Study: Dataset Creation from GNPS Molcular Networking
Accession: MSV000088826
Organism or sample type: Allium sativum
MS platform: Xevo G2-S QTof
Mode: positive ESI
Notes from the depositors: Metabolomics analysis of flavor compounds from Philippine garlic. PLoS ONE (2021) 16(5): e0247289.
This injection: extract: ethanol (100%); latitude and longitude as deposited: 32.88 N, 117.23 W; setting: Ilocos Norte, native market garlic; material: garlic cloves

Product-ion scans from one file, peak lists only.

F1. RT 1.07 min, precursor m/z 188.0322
[106.904] 4, [144.082] 7
[145.932] 10, [146.061] 100
[147.064] 7, [147.931] 80
[149.931] 71, [170.057] 3
[172.977] 5

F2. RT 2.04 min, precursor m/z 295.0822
[120.081] 5, [166.086] 100
[167.087] 7, [278.109] 4

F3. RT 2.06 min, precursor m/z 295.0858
[120.081] 6, [166.086] 100
[167.090] 5, [278.099] 4

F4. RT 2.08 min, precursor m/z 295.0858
[120.081] 6, [166.086] 100
[167.090] 5, [278.099] 4

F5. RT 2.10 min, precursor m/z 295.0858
[120.083] 5, [166.086] 100
[167.090] 6, [278.102] 4
